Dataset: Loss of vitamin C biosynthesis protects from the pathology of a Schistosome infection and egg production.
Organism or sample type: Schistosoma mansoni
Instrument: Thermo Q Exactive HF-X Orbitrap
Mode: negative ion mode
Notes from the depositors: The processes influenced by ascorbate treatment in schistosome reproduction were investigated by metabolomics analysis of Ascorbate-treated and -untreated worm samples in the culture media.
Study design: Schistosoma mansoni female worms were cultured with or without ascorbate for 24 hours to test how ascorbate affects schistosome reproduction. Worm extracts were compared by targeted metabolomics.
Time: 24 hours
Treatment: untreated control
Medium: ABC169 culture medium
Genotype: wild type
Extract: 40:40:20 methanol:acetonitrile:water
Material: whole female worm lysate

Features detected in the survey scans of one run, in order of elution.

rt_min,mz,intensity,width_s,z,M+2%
8.78,194.906,1.8e5,21,-,-
8.80,136.991,1.9e5,63,-,-
8.80,375.160,1.8e5,11,-,-
8.80,283.257,1.0e5,6,-,-
8.82,131.071,1.0e5,15,-,-
8.84,276.084,3.2e5,8,-,-
8.84,165.031,2.6e5,11,-,-
8.84,173.082,1.2e5,61,-,-
8.86,174.041,8.6e5,9,-,-
8.86,228.063,2.8e5,24,-,-
8.86,255.225,1.7e5,18,-,-
8.86,158.082,1.1e5,15,-,-
8.88,165.015,7.3e5,11,-,-
8.88,185.155,1.2e5,39,-,-
8.88,401.130,1.1e5,7,-,-
8.90,165.058,7.8e5,15,-,-
8.90,413.123,2.2e5,9,-,-
8.90,243.027,1.8e5,11,-,-
8.92,165.023,6.0e5,15,-,-
8.92,421.006,2.6e5,9,-,-
8.92,467.035,1.4e5,9,-,-
8.92,127.051,1.2e5,18,-,-
8.92,179.035,1.1e5,7,-,-
8.92,354.994,1.1e5,7,-,-
8.93,291.084,1.7e6,18,1,-
8.93,324.945,3.2e5,7,-,-
8.93,493.026,2.9e5,6,-,-
8.93,303.095,2.4e5,14,-,-
8.93,352.997,2.1e5,10,-,-
8.93,157.051,1.5e5,63,-,-
8.93,113.061,1.1e5,57,-,-
8.95,665.215,4.0e5,26,1,-
8.95,165.024,3.7e5,10,-,-
8.95,401.016,3.0e5,14,-,-
8.95,165.025,2.9e5,7,-,-
8.95,140.035,1.2e5,22,-,-
8.97,246.968,6.5e5,9,-,-
8.97,335.018,5.0e5,8,-,-
8.97,374.132,3.8e5,27,-,-
8.97,330.095,2.1e5,7,-,-
